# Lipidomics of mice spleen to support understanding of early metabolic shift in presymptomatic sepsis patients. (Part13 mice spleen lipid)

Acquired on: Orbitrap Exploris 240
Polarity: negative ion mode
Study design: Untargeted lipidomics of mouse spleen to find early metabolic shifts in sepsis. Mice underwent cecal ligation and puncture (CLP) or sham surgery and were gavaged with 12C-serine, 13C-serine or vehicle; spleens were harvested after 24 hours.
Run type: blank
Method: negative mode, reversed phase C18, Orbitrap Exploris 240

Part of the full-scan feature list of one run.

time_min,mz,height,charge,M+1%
13.39,1156.185,3.9e5,-,-
13.39,1097.160,3.9e5,1,91
13.39,609.558,3.7e5,1,63
13.39,1241.168,2.4e5,-,-
13.39,1116.060,2.3e5,-,-
13.39,1260.133,1.8e5,-,-
13.39,626.546,1.6e5,-,-
13.40,1117.055,3.3e5,1,66
13.40,1310.072,2.6e5,1,121
13.40,1303.042,2.2e5,-,-
13.40,1216.151,1.8e5,-,-
13.40,981.118,1.7e5,-,-
13.40,226.966,1.6e5,-,-
13.41,935.111,1.1e6,1,95
13.41,1252.103,5.7e5,1,90
13.41,953.124,4.6e5,1,87
13.41,1240.076,3.7e5,1,118
13.41,940.107,2.4e5,-,-
13.41,1091.230,1.7e5,-,-
13.41,1300.043,1.6e5,-,-
13.42,1150.024,1.1e6,1,93
13.42,1091.154,8.7e5,-,-
13.42,1170.084,5.8e5,1,116
13.42,1234.186,4.1e5,-,-
13.42,1115.060,3.2e5,-,-
13.42,1183.201,2.4e5,-,-
13.42,1100.165,2.1e5,-,-
13.42,1174.194,2.0e5,-,-
13.42,1186.139,1.6e5,-,-
13.42,492.109,1.4e5,-,-
13.42,1044.182,1.2e5,-,-
13.44,743.139,4.6e5,-,-
13.44,745.137,2.9e5,-,-
13.44,221.025,2.6e5,-,-
13.45,1020.222,9.0e5,-,-
13.45,1019.222,8.5e5,-,-
13.45,1078.097,2.6e5,-,-
13.45,1076.103,2.4e5,-,-
13.45,1251.192,1.6e5,-,-
13.45,215.868,1.6e5,-,-
13.45,263.889,1.1e5,-,-
13.46,995.260,9.5e5,1,84
13.46,352.853,1.4e5,-,-
13.46,818.158,1.2e5,-,-
13.46,987.230,1.1e5,-,-
13.47,1017.196,5.7e5,1,42
13.48,692.339,4.7e5,-,-
13.49,1024.177,8.1e5,-,-
13.49,1099.095,3.0e5,-,-
13.50,1205.100,8.9e5,1,96
13.50,1037.195,8.4e5,1,80
13.50,1057.090,4.3e5,1,68
13.50,1056.092,3.7e5,-,-
13.50,1116.139,3.3e5,1,65
13.50,1055.092,3.1e5,-,-
13.50,1123.094,2.9e5,-,-
13.50,368.889,2.6e5,-,-
13.50,1091.136,2.1e5,-,-
13.50,1114.060,2.1e5,-,-
13.50,420.840,1.6e5,-,-
13.51,806.104,9.7e5,-,-
13.51,896.154,8.4e5,-,-
13.51,1204.099,7.2e5,-,-
13.51,1215.138,5.2e5,1,99
13.51,1101.172,4.9e5,1,60
13.51,1185.181,3.6e5,1,106
13.51,1125.173,2.7e5,1,95
13.51,1011.133,2.6e5,-,-
13.51,371.901,2.2e5,-,-
13.51,1125.096,1.8e5,-,-
13.51,582.881,1.7e5,-,-
13.52,1265.228,3.6e5,1,85
13.52,1304.042,2.9e5,-,-
13.52,1302.041,2.5e5,-,-
13.52,316.948,2.4e5,-,-
13.52,1009.129,1.4e5,-,-
13.53,225.897,2.0e5,-,-
13.53,343.995,1.6e5,-,-
13.54,1030.093,1.1e6,-,-
13.54,964.211,4.7e5,-,-
13.54,1051.152,3.4e5,-,-
13.54,1050.150,2.6e5,-,-
13.56,833.188,7.4e5,1,61
13.56,1278.102,4.5e5,-,-
13.56,1280.100,2.9e5,-,-
13.58,1109.248,1.2e6,1,107
13.58,1108.117,9.0e5,-,-
13.58,949.163,5.3e5,1,94
13.58,951.185,4.3e5,-,-
13.58,1041.200,3.2e5,-,-
13.59,921.150,6.4e5,1,91
13.59,1181.200,5.0e5,1,80
13.60,1071.167,1.1e6,1,90
13.60,249.978,7.2e5,-,-
13.61,201.071,6.4e5,-,-
13.61,1267.170,6.1e5,-,-
13.61,227.494,5.5e5,-,-
13.61,935.112,5.2e5,1,62
13.61,1221.183,5.1e5,1,116
13.61,952.175,4.9e5,-,-
13.61,1314.154,3.5e5,-,-
13.61,339.200,3.0e5,-,-
13.62,1174.465,9.6e5,-,-
13.62,378.918,7.0e5,-,-
13.62,1009.129,4.2e5,-,-
13.62,576.863,3.8e5,-,-
13.63,877.212,8.7e5,1,83
13.63,203.074,8.5e5,-,-
13.63,1157.175,6.6e5,-,-
13.63,311.169,5.0e5,-,-
13.63,1159.166,4.7e5,1,98
13.63,1133.131,4.6e5,-,-
13.63,995.078,3.7e5,-,-
13.63,997.076,3.3e5,-,-
13.63,1132.132,2.8e5,-,-
13.64,1258.145,1.1e6,1,75
13.65,1272.207,9.6e5,1,105
13.65,595.121,6.6e5,-,-
13.65,1010.130,3.6e5,-,-
13.66,1097.201,1.1e6,1,99
13.66,859.202,1.9e5,-,-
13.67,1099.197,1.2e6,1,86
13.67,1161.224,1.0e6,1,114
13.67,1211.154,1.8e5,-,-
13.69,1159.239,6.0e5,1,91
13.69,1214.149,3.7e5,1,106
13.69,1182.204,3.7e5,1,100
13.69,740.367,2.5e5,-,-
13.69,738.370,2.4e5,-,-
13.69,657.512,2.1e5,-,-
13.69,1379.220,1.7e5,-,-
13.69,362.941,1.1e5,-,-
13.70,1277.095,9.0e5,1,112
13.70,730.339,2.7e5,-,-
13.70,1382.216,2.0e5,-,-
13.70,1227.217,1.6e5,1,71
13.70,210.950,1.4e5,-,-
13.70,1131.260,1.3e5,-,-
13.70,231.932,1.3e5,-,-
13.70,1414.158,1.1e5,1,100
13.71,1289.173,4.4e5,1,93
13.71,219.845,2.1e5,-,-
13.71,1283.095,2.0e5,1,64
13.71,221.025,1.8e5,-,-
13.71,1323.104,1.5e5,-,-
13.71,229.921,1.1e5,-,-
13.72,261.892,1.5e5,-,-
13.72,1310.073,1.3e5,1,99
13.72,1261.137,1.2e5,-,-
13.73,225.897,1.3e5,-,-
13.73,1372.147,1.1e5,-,-
13.74,1066.088,4.6e5,1,77
13.74,1207.058,3.1e5,-,-
13.74,1205.055,2.8e5,-,-
13.75,1074.115,8.6e5,1,83
13.75,1065.220,5.9e5,1,87
13.75,1084.148,4.6e5,-,-
13.75,1449.969,3.0e5,1,95
13.75,1064.088,2.7e5,1,91
13.75,1297.108,2.7e5,1,69
13.75,1209.060,2.1e5,-,-
13.75,1295.109,1.8e5,1,112
13.76,1163.210,3.5e5,-,-
13.76,1086.217,1.9e5,-,-
13.77,1032.091,9.2e5,1,59
13.77,1050.150,7.3e5,1,90
13.77,1030.092,5.9e5,1,77
13.77,964.211,3.5e5,-,-
13.77,1429.117,3.2e5,-,-
13.77,1242.076,3.0e5,1,67
13.77,1250.110,2.8e5,1,62
13.77,203.082,2.7e5,-,-
13.77,1183.203,2.3e5,-,-
13.77,715.573,2.1e5,-,-
13.77,1189.230,2.0e5,-,-
13.77,1337.066,1.9e5,-,-
13.77,1339.066,1.8e5,-,-
13.77,976.230,1.1e5,-,-
13.78,978.231,5.2e5,1,75
13.78,977.231,5.0e5,-,-
13.78,521.082,4.4e5,-,-
13.78,1206.100,4.2e5,1,69
13.78,661.110,4.0e5,1,46
13.78,1192.098,3.9e5,1,87
13.78,1191.097,3.3e5,-,-
13.78,522.083,3.1e5,1,55
13.78,1149.097,2.9e5,1,58
13.78,1073.167,2.9e5,-,-
13.78,1204.099,2.8e5,-,-
13.78,203.074,2.7e5,-,-
13.78,995.125,2.2e5,1,69
13.78,1240.075,1.7e5,1,116
13.78,833.188,1.6e5,1,63
13.78,937.111,1.4e5,-,-
13.78,789.144,1.3e5,-,-
13.78,1085.214,1.2e5,-,-
13.78,1341.067,1.1e5,-,-
13.78,365.884,1.1e5,-,-
13.78,1071.093,1.1e5,-,-
13.80,1145.095,5.3e5,-,-
13.80,861.183,4.9e5,1,58
13.80,1223.127,3.4e5,-,-
13.80,880.126,1.8e5,-,-
13.80,1352.124,1.2e5,-,-
13.80,787.074,1.1e5,-,-
13.81,877.124,4.0e5,1,65
13.81,1174.111,3.3e5,1,93
13.81,1338.067,2.0e5,-,-
13.82,950.163,9.3e5,1,84
13.82,949.162,9.1e5,-,-
13.82,1041.212,7.4e5,1,53
13.82,1040.214,6.9e5,-,-
13.82,1039.215,6.4e5,-,-
13.82,1176.103,4.1e5,1,63
13.82,1077.190,2.8e5,1,74
13.82,1075.188,2.3e5,1,101
13.82,1166.077,2.1e5,1,88
13.82,207.837,2.0e5,-,-
13.82,299.002,1.2e5,-,-
13.82,1441.187,1.1e5,-,-
13.83,1323.105,2.3e5,1,127
13.83,1165.081,1.6e5,-,-
13.83,1340.065,1.5e5,-,-
13.83,996.077,1.4e5,-,-
13.83,1164.080,1.3e5,-,-
13.83,215.868,1.3e5,-,-
13.83,1355.112,1.1e5,-,-
13.84,995.076,1.2e5,-,-
13.85,1147.092,6.8e5,1,68
13.85,1101.253,5.8e5,1,83
13.85,567.088,4.2e5,-,-
13.85,1379.108,3.2e5,1,111
13.85,1009.129,2.9e5,1,85
13.85,1398.032,2.6e5,1,117
13.85,893.155,2.5e5,1,84
13.85,569.087,1.2e5,-,-
13.85,609.557,1.2e5,-,-
13.85,452.922,1.1e5,-,-
13.85,1408.057,1.1e5,1,115
13.85,1181.110,1.1e5,1,116
13.86,1390.003,1.0e6,1,100
13.86,1155.172,6.1e5,-,-
13.86,1146.098,5.9e5,-,-
13.86,1144.133,5.9e5,-,-
13.86,1388.004,5.6e5,1,114
13.86,461.116,5.2e5,1,36
13.86,1379.975,4.3e5,1,71
13.86,803.105,3.5e5,-,-
13.86,1127.208,3.4e5,1,52
13.86,805.104,3.4e5,1,37
13.86,804.105,3.0e5,-,-
13.86,1122.239,3.0e5,-,-
13.86,1125.207,3.0e5,1,93
13.86,1114.226,2.9e5,-,-
13.86,1329.035,2.8e5,1,127
13.86,1163.218,2.6e5,1,60
13.86,507.121,2.4e5,1,52
13.86,1090.124,2.3e5,-,-
13.86,1377.973,2.0e5,1,91
13.86,1328.030,1.8e5,-,-
13.86,371.901,1.5e5,-,-
13.86,1321.006,1.5e5,1,64
13.86,1103.181,1.3e5,-,-
13.86,1266.061,1.1e5,1,77
13.86,1320.007,1.1e5,-,-
13.86,1319.141,1.1e5,1,93
13.87,1249.215,6.8e5,1,70
13.87,1247.217,5.0e5,1,108
13.87,1329.201,1.5e5,-,-
13.87,1475.125,1.2e5,-,-
13.87,343.994,1.2e5,-,-
13.88,1266.140,4.8e5,-,-
13.88,1205.098,2.2e5,-,-
13.88,297.153,2.0e5,-,-
13.88,205.840,2.0e5,-,-
13.88,221.842,1.3e5,-,-
13.88,341.049,1.2e5,-,-
13.88,1356.107,1.2e5,-,-
13.88,1481.052,1.1e5,1,107
13.89,1263.137,5.8e5,-,-
13.89,1214.127,2.9e5,1,93
13.89,1428.121,2.8e5,-,-
13.89,1380.219,2.1e5,-,-
13.89,1304.209,1.9e5,1,86
13.89,1186.181,1.4e5,-,-
13.89,1432.122,1.2e5,-,-
13.90,1162.153,1.5e5,-,-
13.93,1264.140,6.6e5,1,90
13.93,1333.160,4.8e5,1,57
13.93,1353.181,3.8e5,1,84
13.93,1389.167,3.1e5,1,82
13.94,1038.234,1.2e6,-,-
13.94,1037.234,1.1e6,-,-
13.94,1273.303,1.0e6,1,94
13.94,1346.226,8.9e5,1,103
13.94,203.074,8.1e5,-,-
13.94,1011.200,8.0e5,1,98
13.94,791.143,7.2e5,-,-
13.94,815.178,6.2e5,1,75
13.94,936.112,5.0e5,-,-
13.94,804.104,5.0e5,1,52
13.94,653.089,4.4e5,-,-
13.94,1267.138,4.0e5,-,-
13.94,729.177,3.7e5,-,-
13.94,1386.168,3.5e5,1,89
13.94,227.493,3.4e5,-,-
13.94,803.104,3.4e5,-,-
13.94,576.863,3.3e5,-,-
13.94,288.936,3.2e5,-,-
13.94,201.071,3.0e5,-,-
13.94,1381.216,2.5e5,-,-
13.94,895.157,2.4e5,-,-
13.95,789.144,1.1e6,-,-
13.95,242.943,7.9e5,-,-
13.95,1102.254,7.3e5,1,82
13.95,1351.169,5.5e5,-,-
13.95,1364.145,4.5e5,1,86
13.95,877.211,3.9e5,-,-
13.95,1262.286,3.7e5,-,-
13.95,1100.270,2.6e5,-,-
13.95,514.893,2.5e5,-,-
13.96,1101.257,6.1e5,-,-
13.96,1367.149,6.0e5,-,-
13.96,937.111,5.8e5,1,62
13.96,1349.222,4.5e5,-,-
13.96,935.110,4.5e5,-,-
13.96,1325.193,3.6e5,-,-
13.96,446.905,3.5e5,-,-
13.96,1183.196,3.1e5,-,-
13.96,508.876,2.5e5,-,-
13.98,1180.178,7.0e5,1,46
13.98,1270.221,3.7e5,1,44
13.98,671.099,3.3e5,-,-
13.98,1163.160,3.0e5,-,-
13.98,1113.306,1.7e5,-,-
13.98,673.097,1.6e5,-,-
13.99,1183.269,8.4e5,1,93
13.99,1202.192,5.5e5,-,-
13.99,1213.221,1.6e5,-,-
13.99,1383.212,1.5e5,-,-
13.99,1217.224,1.4e5,-,-
13.99,1215.225,1.4e5,-,-
14.00,1194.160,1.1e6,1,84
14.00,1277.100,1.0e6,-,-
14.00,1192.162,8.0e5,1,95
14.00,1184.132,5.4e5,1,70
14.00,1182.128,3.5e5,1,60
14.00,950.164,1.9e5,-,-
14.00,1324.107,1.8e5,-,-
14.00,1284.104,1.4e5,-,-
14.00,1301.208,1.2e5,-,-
14.03,1304.207,1.7e5,-,-
14.03,1406.127,1.2e5,-,-
14.03,1218.226,1.1e5,-,-
14.04,1131.132,1.5e5,1,102
14.04,1306.210,1.5e5,-,-
14.04,225.897,1.4e5,-,-
14.04,1344.079,1.2e5,-,-
14.04,1164.157,1.2e5,-,-
14.04,1266.063,1.2e5,1,88
14.04,256.955,1.1e5,-,-
14.05,1125.208,7.7e5,1,91
14.05,1330.038,7.4e5,1,93
14.05,995.076,3.9e5,1,85
14.05,1328.042,3.9e5,1,102
14.05,1114.226,2.7e5,-,-
14.05,1233.262,2.5e5,1,105
14.05,1338.069,1.8e5,1,94
14.05,1320.143,1.7e5,1,118
14.05,1042.085,1.5e5,-,-
14.05,1082.243,1.4e5,1,96
14.05,972.191,1.4e5,-,-
14.05,1354.107,1.2e5,1,94
14.05,1245.144,1.2e5,1,112
14.05,894.157,1.2e5,-,-
14.05,1319.007,1.1e5,-,-
14.05,1319.145,1.1e5,-,-
14.05,299.002,1.0e5,-,-
14.06,748.134,3.5e5,-,-
14.06,1366.153,1.9e5,-,-
14.06,1320.007,1.5e5,1,106
14.06,1382.214,1.4e5,-,-
14.06,1358.111,1.4e5,-,-
14.06,1168.140,1.4e5,1,82
14.06,1142.136,1.2e5,1,72
14.07,637.588,2.3e5,1,51
14.07,219.845,1.8e5,-,-
14.07,1184.112,1.5e5,-,-
14.07,210.950,1.3e5,-,-
14.08,1205.261,1.0e6,-,-
14.08,1243.237,3.1e5,-,-
14.08,371.900,1.6e5,-,-
14.08,1289.169,1.4e5,1,98
14.08,239.949,1.1e5,-,-
14.09,215.869,1.1e5,-,-
14.10,720.371,3.6e5,1,39
14.10,1405.127,1.6e5,-,-
14.10,1432.135,1.3e5,-,-
14.10,1417.155,1.3e5,-,-
14.10,1482.148,1.3e5,1,89
